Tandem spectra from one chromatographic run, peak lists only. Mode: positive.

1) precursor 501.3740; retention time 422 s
m/e | 107.966 | 206.232 | 249.189 | 260.891 | 305.164 | 306.150 | 370.205 | 390.917 | 440.428 | 445.215 | 446.026 | 460.231 | 463.199 | 501.380
int | 735 | 882 | 698 | 809 | 974 | 680 | 754 | 772 | 956 | 901 | 845 | 735 | 827 | 9999

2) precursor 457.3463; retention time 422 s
m/e | 140.138 | 199.070 | 261.139 | 269.143 | 285.851 | 287.816 | 301.792 | 307.370 | 339.294 | 345.126 | 415.793 | 440.341 | 451.905 | 457.352
int | 508 | 971 | 596 | 662 | 949 | 994 | 1236 | 751 | 839 | 773 | 552 | 729 | 883 | 9999

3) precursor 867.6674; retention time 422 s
m/e | 321.097 | 362.192 | 371.931 | 390.268 | 450.852 | 492.263 | 535.328 | 537.208 | 537.397 | 538.399 | 539.389 | 540.403 | 541.385 | 624.843
int | 901 | 1094 | 901 | 1116 | 1116 | 923 | 923 | 1008 | 9999 | 3584 | 1824 | 1824 | 1030 | 1030

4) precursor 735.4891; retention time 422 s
m/e | 147.083 | 163.133 | 186.895 | 226.943 | 253.192 | 331.211 | 357.142 | 381.165 | 384.241 | 393.227 | 420.832 | 477.255 | 733.495 | 735.483
int | 3774 | 3396 | 4245 | 3584 | 4528 | 4340 | 3300 | 8866 | 3396 | 4150 | 4340 | 3491 | 3208 | 9999

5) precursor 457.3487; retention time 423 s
m/e | 140.952 | 154.068 | 179.936 | 261.126 | 263.004 | 295.204 | 346.395 | 347.315 | 361.140 | 434.874 | 455.321 | 457.352
int | 368 | 516 | 1050 | 718 | 737 | 755 | 681 | 608 | 626 | 424 | 258 | 9999

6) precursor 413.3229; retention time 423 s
m/e | 169.055 | 205.107 | 261.171 | 396.402 | 403.987 | 413.326
int | 1289 | 1603 | 1045 | 1638 | 418 | 9999

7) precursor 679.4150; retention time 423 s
m/e | 220.182 | 296.128 | 311.298 | 346.795 | 384.841 | 502.824 | 537.397 | 538.408 | 574.312 | 631.407 | 642.926 | 677.281 | 677.465 | 679.417
int | 1555 | 1932 | 1722 | 1555 | 2311 | 1722 | 5712 | 1638 | 1932 | 1765 | 1555 | 1512 | 2983 | 9999

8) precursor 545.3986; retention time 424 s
m/e | 158.965 | 215.988 | 233.010 | 234.964 | 256.965 | 259.030 | 265.064 | 392.796 | 392.994 | 456.163 | 501.379 | 513.358 | 517.782 | 545.399
int | 878 | 1548 | 762 | 947 | 785 | 1085 | 762 | 739 | 716 | 924 | 762 | 762 | 878 | 9999

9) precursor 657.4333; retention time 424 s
m/e | 107.044 | 161.080 | 163.069 | 163.113 | 173.099 | 219.186 | 220.178 | 267.125 | 268.137 | 271.985 | 323.186 | 324.184 | 416.174 | 655.569
int | 2905 | 2793 | 2624 | 5810 | 2737 | 5195 | 4692 | 4692 | 3967 | 3520 | 9999 | 3574 | 2571 | 2624

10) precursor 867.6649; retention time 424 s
m/e | 117.096 | 123.940 | 140.122 | 259.921 | 284.295 | 351.285 | 353.293 | 365.891 | 374.179 | 463.182 | 537.392 | 538.401 | 539.393 | 645.669
int | 1421 | 1023 | 966 | 1108 | 1136 | 1080 | 1108 | 1051 | 1136 | 1051 | 9999 | 4345 | 2074 | 994

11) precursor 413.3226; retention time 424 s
m/e | 129.053 | 129.071 | 142.932 | 180.954 | 217.103 | 223.095 | 261.184 | 295.289 | 371.160 | 374.915 | 396.398 | 397.425 | 408.118 | 413.319
int | 1127 | 1250 | 1030 | 980 | 1005 | 711 | 1078 | 1323 | 931 | 1177 | 907 | 711 | 711 | 9999

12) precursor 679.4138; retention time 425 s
m/e | 135.010 | 158.970 | 184.887 | 221.750 | 235.096 | 252.888 | 399.288 | 485.315 | 537.400 | 538.375 | 580.457 | 634.907 | 677.463 | 677.483
int | 4528 | 4150 | 9999 | 4904 | 4245 | 5283 | 4340 | 4150 | 9149 | 4904 | 4150 | 4245 | 6884 | 5659

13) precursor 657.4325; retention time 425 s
m/e | 124.107 | 139.959 | 158.968 | 267.119 | 283.812 | 298.282 | 322.104 | 372.860 | 411.312 | 531.380 | 533.336 | 610.946 | 620.408 | 657.440
int | 3608 | 4021 | 4638 | 9999 | 5156 | 4021 | 3813 | 5463 | 3506 | 3608 | 4021 | 5053 | 4948 | 4536

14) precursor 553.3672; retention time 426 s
m/e | 119.954 | 144.086 | 161.095 | 185.890 | 186.887 | 228.797 | 238.145 | 291.689 | 325.219 | 419.171 | 494.934 | 512.321 | 551.382 | 551.674
int | 5521 | 6417 | 7908 | 5820 | 5670 | 5521 | 5073 | 6417 | 4923 | 9999 | 4774 | 7164 | 5222 | 4923

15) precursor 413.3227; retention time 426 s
m/e | 131.968 | 153.053 | 159.113 | 177.125 | 179.114 | 217.110 | 218.997 | 245.025 | 270.199 | 275.109 | 333.250 | 405.216 | 411.300 | 413.327
int | 1141 | 3117 | 1673 | 1406 | 1293 | 1711 | 1597 | 1103 | 1368 | 1711 | 1293 | 1255 | 1368 | 9999

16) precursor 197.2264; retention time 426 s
m/e | 103.979 | 170.081 | 183.100 | 184.073
int | 6362 | 5971 | 9999 | 5322

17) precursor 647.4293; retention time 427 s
m/e | 193.884 | 305.155 | 376.771 | 392.229 | 421.931 | 502.467 | 509.815 | 537.400 | 603.419 | 609.957 | 611.305 | 644.451 | 644.886 | 647.437
int | 4160 | 2846 | 3430 | 2920 | 2846 | 2993 | 2993 | 2846 | 2700 | 4087 | 3869 | 3576 | 2773 | 9999

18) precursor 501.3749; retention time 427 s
m/e | 123.117 | 126.968 | 158.023 | 165.081 | 189.160 | 202.890 | 203.040 | 254.298 | 395.982 | 397.683 | 408.459 | 432.793 | 480.522 | 501.375
int | 765 | 718 | 510 | 510 | 845 | 463 | 638 | 478 | 798 | 510 | 478 | 558 | 446 | 9999

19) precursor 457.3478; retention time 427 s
m/e | 133.063 | 185.003 | 261.197 | 287.081 | 295.200 | 303.305 | 325.280 | 371.317 | 371.739 | 384.471 | 384.963 | 453.205 | 455.368 | 457.352
int | 724 | 609 | 781 | 666 | 876 | 648 | 743 | 609 | 857 | 972 | 991 | 914 | 629 | 9999

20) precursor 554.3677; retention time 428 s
m/e | 129.988 | 149.021 | 185.892 | 217.923 | 224.882 | 257.118 | 310.841 | 325.201 | 366.698 | 369.145 | 386.166 | 399.069 | 534.173 | 552.347
int | 7928 | 7756 | 7928 | 7581 | 9306 | 7928 | 8270 | 9999 | 8103 | 8270 | 7756 | 7067 | 7067 | 7756

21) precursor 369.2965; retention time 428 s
m/e | 117.068 | 133.983 | 140.896 | 140.960 | 157.094 | 186.887 | 187.047 | 199.857 | 330.126 | 367.160 | 369.294
int | 3064 | 4865 | 1982 | 3964 | 3964 | 4594 | 3874 | 3693 | 2612 | 3332 | 9999

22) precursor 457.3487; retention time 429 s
m/e | 138.918 | 145.008 | 157.126 | 162.112 | 170.042 | 182.078 | 270.320 | 284.017 | 294.903 | 304.866 | 371.175 | 416.146 | 455.338 | 457.350
int | 602 | 602 | 617 | 705 | 793 | 617 | 602 | 676 | 881 | 558 | 734 | 911 | 676 | 9999

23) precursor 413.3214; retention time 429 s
m/e | 103.122 | 135.114 | 142.942 | 152.105 | 184.887 | 187.974 | 208.979 | 234.172 | 291.213 | 332.978 | 368.388 | 396.430 | 399.248 | 413.324
int | 1273 | 1165 | 1273 | 975 | 1003 | 1273 | 1111 | 975 | 1273 | 1111 | 1301 | 1301 | 1599 | 9999

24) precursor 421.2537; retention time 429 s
m/e | 125.064 | 126.061 | 135.044 | 151.078 | 153.055 | 154.058 | 162.057 | 171.066 | 189.034 | 194.991 | 221.066 | 225.115 | 328.785 | 421.258
int | 3689 | 3361 | 3769 | 2951 | 9999 | 2705 | 3935 | 2541 | 2788 | 3689 | 3606 | 3606 | 3032 | 5903

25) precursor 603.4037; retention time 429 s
m/e | 195.996 | 204.982 | 223.030 | 226.949 | 255.165 | 289.263 | 314.798 | 481.246 | 517.356 | 537.390 | 537.399 | 538.405 | 553.760 | 603.410
int | 2215 | 2102 | 2329 | 3239 | 2954 | 2898 | 2614 | 2727 | 2215 | 2386 | 4545 | 4260 | 2215 | 9999

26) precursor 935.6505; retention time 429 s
m/e | 153.058 | 171.065 | 227.120 | 278.928 | 316.754 | 317.112 | 361.229 | 421.258 | 422.256 | 423.250 | 537.391 | 537.434 | 538.389 | 623.385
int | 4087 | 1332 | 1362 | 1578 | 1332 | 1424 | 1393 | 9999 | 5663 | 1300 | 1640 | 1332 | 2198 | 1332

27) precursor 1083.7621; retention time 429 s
m/e | 137.092 | 158.958 | 200.231 | 226.948 | 372.168 | 406.747 | 430.898 | 537.394 | 537.441 | 538.399 | 540.386 | 569.222 | 569.402 | 570.383
int | 2469 | 3193 | 2529 | 2951 | 2529 | 2469 | 3012 | 9999 | 2771 | 8612 | 4216 | 4699 | 2469 | 5663

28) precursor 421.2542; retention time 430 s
m/e | 99.039 | 107.046 | 125.058 | 136.048 | 153.056 | 163.107 | 171.067 | 233.010 | 249.113 | 268.804 | 309.130 | 310.136 | 361.230 | 421.257
int | 2678 | 2202 | 5180 | 2739 | 9999 | 3274 | 2142 | 2558 | 2798 | 3332 | 3691 | 3989 | 2500 | 6728

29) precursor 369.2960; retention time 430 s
m/e | 102.090 | 107.091 | 134.008 | 154.129 | 162.973 | 169.003 | 268.279 | 283.266 | 324.336 | 327.192
int | 9509 | 9267 | 8534 | 3414 | 8777 | 9999 | 8777 | 7802 | 7802 | 7802

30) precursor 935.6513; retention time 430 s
m/e | 135.058 | 153.052 | 154.053 | 171.067 | 269.873 | 344.121 | 384.923 | 405.067 | 420.318 | 420.460 | 421.257 | 422.259 | 537.399 | 538.410
int | 713 | 1033 | 590 | 1045 | 726 | 664 | 603 | 590 | 652 | 627 | 9999 | 1340 | 1021 | 762

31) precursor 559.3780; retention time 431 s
m/e | 128.960 | 131.046 | 184.889 | 222.917 | 226.946 | 275.925 | 340.108 | 387.850 | 414.110 | 463.250 | 474.424 | 512.812 | 515.118 | 559.382
int | 2302 | 2106 | 2106 | 2500 | 2171 | 2895 | 2434 | 2632 | 2961 | 3027 | 2763 | 3354 | 2171 | 9999

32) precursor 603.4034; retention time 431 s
m/e | 137.057 | 184.889 | 215.077 | 245.923 | 262.133 | 270.817 | 274.874 | 343.110 | 537.385 | 537.416 | 543.375 | 557.415 | 601.371 | 603.406
int | 4665 | 3618 | 4475 | 4570 | 4570 | 4475 | 4189 | 4189 | 5712 | 5239 | 3618 | 3618 | 4570 | 9999

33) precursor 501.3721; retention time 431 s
m/e | 170.996 | 181.122 | 190.122 | 264.125 | 268.083 | 303.166 | 349.700 | 363.193 | 390.181 | 437.147 | 461.300 | 464.240 | 499.359 | 501.378
int | 2353 | 3161 | 2646 | 2868 | 2279 | 3235 | 2868 | 2868 | 2427 | 2942 | 2427 | 2353 | 2719 | 9999

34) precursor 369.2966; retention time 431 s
m/e | 116.107 | 121.101 | 137.134 | 165.063 | 184.895 | 185.139 | 256.261 | 283.277 | 306.193 | 324.312 | 325.173 | 369.301
int | 3071 | 4094 | 1969 | 2834 | 2362 | 2204 | 3464 | 3149 | 2284 | 3308 | 3227 | 9999

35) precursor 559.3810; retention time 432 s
m/e | 120.998 | 164.833 | 182.912 | 217.988 | 219.979 | 284.823 | 285.815 | 315.035 | 355.932 | 463.178 | 497.351 | 498.115 | 557.435 | 559.387
int | 2727 | 2866 | 3008 | 1888 | 1609 | 2378 | 1958 | 2727 | 1468 | 1817 | 2517 | 2798 | 2378 | 9999

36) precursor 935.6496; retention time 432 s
m/e | 153.051 | 171.060 | 173.109 | 219.177 | 227.122 | 309.143 | 392.892 | 404.824 | 421.255 | 422.262 | 425.134 | 440.187 | 537.396 | 538.408
int | 3420 | 1305 | 1276 | 1391 | 2522 | 1391 | 1391 | 1565 | 9999 | 3159 | 1305 | 1449 | 2666 | 2435

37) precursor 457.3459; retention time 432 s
m/e | 145.032 | 145.056 | 172.097 | 177.130 | 214.782 | 221.272 | 231.097 | 442.244 | 454.660 | 455.280
int | 4091 | 7499 | 8636 | 8408 | 5000 | 1136 | 7272 | 7272 | 9999 | 8863

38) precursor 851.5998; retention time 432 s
m/e | 144.020 | 224.880 | 335.229 | 444.679 | 515.386 | 537.396 | 538.398 | 539.361 | 539.402 | 540.400 | 623.268 | 644.644 | 819.727 | 851.600
int | 738 | 770 | 867 | 754 | 787 | 9999 | 2968 | 1155 | 2038 | 915 | 754 | 867 | 738 | 2905

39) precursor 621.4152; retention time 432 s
m/e | 174.124 | 181.054 | 184.887 | 186.939 | 241.967 | 242.957 | 272.163 | 326.855 | 335.117 | 411.454 | 537.400 | 577.570 | 578.362 | 619.422
int | 5947 | 6074 | 5698 | 5698 | 6581 | 9999 | 6581 | 8100 | 5825 | 5698 | 9618 | 6581 | 7216 | 8481

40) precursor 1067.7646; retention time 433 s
m/e | 111.868 | 226.956 | 316.362 | 395.140 | 418.306 | 465.924 | 537.409 | 541.416 | 552.409 | 553.264 | 553.368 | 554.372 | 614.924 | 716.798
int | 2754 | 4565 | 2898 | 3549 | 3549 | 3115 | 6664 | 2827 | 2827 | 3188 | 9999 | 4565 | 2827 | 3044

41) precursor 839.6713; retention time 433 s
m/e | 158.971 | 221.976 | 226.958 | 311.924 | 325.126 | 325.276 | 347.798 | 357.158 | 384.835 | 445.729 | 480.327 | 537.394 | 538.391 | 837.560
int | 2391 | 2174 | 2500 | 3098 | 2391 | 2610 | 2174 | 2827 | 2553 | 2228 | 2228 | 9999 | 3586 | 3696

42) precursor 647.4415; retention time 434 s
m/e | 165.071 | 195.119 | 252.879 | 327.179 | 335.220 | 336.221 | 337.218 | 350.148 | 539.408 | 542.811 | 603.415 | 645.370 | 645.491 | 647.451
int | 1207 | 1265 | 1235 | 1293 | 9999 | 4597 | 1350 | 1120 | 1322 | 1407 | 1265 | 1322 | 1322 | 1379

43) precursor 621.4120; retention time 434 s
m/e | 188.950 | 200.984 | 240.974 | 241.969 | 242.971 | 371.947 | 377.951 | 460.775 | 537.398 | 541.995 | 567.077 | 578.349 | 619.450 | 619.493
int | 4665 | 5664 | 4665 | 8777 | 6552 | 5774 | 4776 | 5110 | 8549 | 5330 | 4886 | 4886 | 9999 | 4665

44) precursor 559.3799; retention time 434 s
m/e | 175.010 | 187.159 | 249.070 | 309.896 | 310.320 | 346.800 | 366.139 | 431.193 | 461.236 | 482.689 | 503.339 | 516.380 | 557.337 | 557.652
int | 7871 | 9575 | 9999 | 8511 | 6171 | 8511 | 7659 | 6807 | 9151 | 7871 | 9999 | 7659 | 7659 | 8295

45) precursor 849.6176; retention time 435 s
m/e | 184.887 | 200.863 | 266.983 | 335.223 | 342.852 | 392.990 | 404.139 | 435.800 | 469.121 | 529.674 | 537.396 | 538.399 | 539.405 | 540.406
int | 611 | 380 | 446 | 710 | 462 | 454 | 421 | 380 | 371 | 396 | 9999 | 2756 | 1229 | 404

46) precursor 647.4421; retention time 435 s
m/e | 130.156 | 164.077 | 172.096 | 190.117 | 190.139 | 223.104 | 226.950 | 240.911 | 332.216 | 335.217 | 336.222 | 337.226 | 400.219 | 647.445
int | 6284 | 7050 | 6284 | 6796 | 5258 | 6664 | 6025 | 5898 | 5385 | 9999 | 7821 | 6284 | 5512 | 7309

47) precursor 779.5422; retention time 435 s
m/e | 111.042 | 128.953 | 184.135 | 232.895 | 276.041 | 335.219 | 342.278 | 366.897 | 414.791 | 418.288 | 537.398 | 576.470 | 719.922 | 779.543
int | 3571 | 3979 | 3674 | 4284 | 4082 | 3571 | 4284 | 4387 | 4387 | 4082 | 7040 | 4387 | 4082 | 9999

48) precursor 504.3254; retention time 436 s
m/e | 181.133 | 184.895 | 189.092 | 190.128 | 202.103 | 208.134 | 218.120 | 236.129 | 243.994 | 254.142 | 285.000 | 373.294 | 392.203 | 501.379
int | 7313 | 5364 | 5729 | 5853 | 5607 | 5364 | 7680 | 9513 | 6340 | 6215 | 7561 | 5729 | 9999 | 8291

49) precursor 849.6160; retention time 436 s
m/e | 147.997 | 217.048 | 226.955 | 265.962 | 338.865 | 391.862 | 426.945 | 444.774 | 448.808 | 537.389 | 538.389 | 539.394 | 597.074 | 610.036
int | 2920 | 2856 | 3105 | 2732 | 2610 | 3166 | 2856 | 2671 | 3291 | 9501 | 9999 | 3850 | 3415 | 2732

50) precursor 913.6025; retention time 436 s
m/e | 128.139 | 169.115 | 198.977 | 216.061 | 300.931 | 399.212 | 400.216 | 400.248 | 420.889 | 459.292 | 462.775 | 537.387 | 538.399 | 587.512
int | 1992 | 1640 | 1562 | 1719 | 1836 | 9999 | 5312 | 1601 | 1680 | 1680 | 1758 | 2226 | 3359 | 1601

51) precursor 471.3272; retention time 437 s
m/e | 112.005 | 135.007 | 158.066 | 172.122 | 181.021 | 204.948 | 243.134 | 264.083 | 284.819 | 286.023 | 289.968 | 429.301 | 469.383 | 471.332
int | 2084 | 2678 | 3571 | 2739 | 2739 | 2084 | 3034 | 1608 | 2798 | 2142 | 2619 | 1369 | 1548 | 9999

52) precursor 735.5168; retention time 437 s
m/e | 136.011 | 161.123 | 184.887 | 333.897 | 343.176 | 399.208 | 416.913 | 424.859 | 509.114 | 531.177 | 600.371 | 606.511 | 733.491 | 735.525
int | 1985 | 1471 | 2978 | 1617 | 1507 | 1471 | 1691 | 1765 | 1434 | 1691 | 1654 | 1471 | 1654 | 9999

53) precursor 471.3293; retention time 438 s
m/e | 95.082 | 117.946 | 172.116 | 173.132 | 184.903 | 200.863 | 221.973 | 308.041 | 309.278 | 335.222 | 365.811 | 432.011 | 437.264 | 469.327
int | 5293 | 7293 | 9999 | 3998 | 7525 | 4586 | 3882 | 2705 | 5174 | 4822 | 1647 | 2235 | 4354 | 3410

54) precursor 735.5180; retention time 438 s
m/e | 129.991 | 150.980 | 184.881 | 242.852 | 289.146 | 331.885 | 367.179 | 387.164 | 398.759 | 399.197 | 498.314 | 615.421 | 674.487 | 735.527
int | 3112 | 2993 | 2275 | 2514 | 2335 | 2754 | 3054 | 2993 | 2335 | 2695 | 2634 | 2335 | 2514 | 9999

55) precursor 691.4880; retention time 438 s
m/e | 107.966 | 123.856 | 216.919 | 233.968 | 242.926 | 243.948 | 285.098 | 311.287 | 320.815 | 321.868 | 537.402 | 618.708 | 676.307 | 691.498
int | 1465 | 1575 | 1465 | 1538 | 1611 | 1538 | 1611 | 2929 | 1428 | 1941 | 1501 | 1428 | 1867 | 9999

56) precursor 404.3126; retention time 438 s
m/e | 267.045 | 283.260 | 283.281 | 284.289 | 301.142 | 387.207 | 402.396
int | 3332 | 9999 | 7157 | 5390 | 4018 | 2744 | 4118

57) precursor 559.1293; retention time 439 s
m/e | 123.084 | 142.937 | 144.941 | 184.893 | 193.045 | 255.239 | 269.245 | 271.109 | 282.282 | 460.035 | 479.323 | 487.348 | 494.403 | 505.475
int | 5864 | 4023 | 6323 | 9999 | 4482 | 4253 | 5058 | 4138 | 4597 | 4482 | 4482 | 5058 | 4711 | 4482

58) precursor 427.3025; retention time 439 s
m/e | 182.893 | 191.921 | 195.083 | 255.990 | 284.802 | 311.021 | 311.293 | 343.162 | 385.180 | 406.274 | 411.195 | 424.396 | 425.270 | 427.306
int | 2551 | 2281 | 2551 | 2013 | 2685 | 2080 | 5165 | 2147 | 2281 | 3020 | 2080 | 3020 | 2820 | 9999

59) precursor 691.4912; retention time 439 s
m/e | 119.086 | 184.892 | 184.984 | 227.955 | 230.925 | 267.165 | 309.282 | 311.316 | 563.395 | 591.171 | 609.344 | 657.854 | 688.505 | 691.492
int | 3266 | 3066 | 3200 | 3601 | 3867 | 3401 | 3532 | 3532 | 3401 | 3532 | 3867 | 3999 | 3266 | 9999

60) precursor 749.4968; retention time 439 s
m/e | 129.988 | 236.168 | 242.852 | 263.793 | 325.104 | 367.129 | 399.221 | 414.864 | 488.944 | 537.384 | 577.331 | 711.552 | 732.230 | 749.499
int | 2124 | 2641 | 2176 | 2073 | 2228 | 2435 | 2539 | 2020 | 2280 | 2020 | 1865 | 2020 | 3056 | 9999

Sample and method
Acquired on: maXis
Study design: Spectral library of NIH Natural Product Library compounds, each acquired as a single pure compound at 10 µM in methanol by LC-MS/MS. There is no biological comparison; the runs serve as reference spectra.
Sample: material: natural product library compound MLS001142796; run type: standard; method: Bruker maXis qTOF, positive ESI, C18 reversed phase LC-MS/MS
Title: NIH Natural Products Library
MassIVE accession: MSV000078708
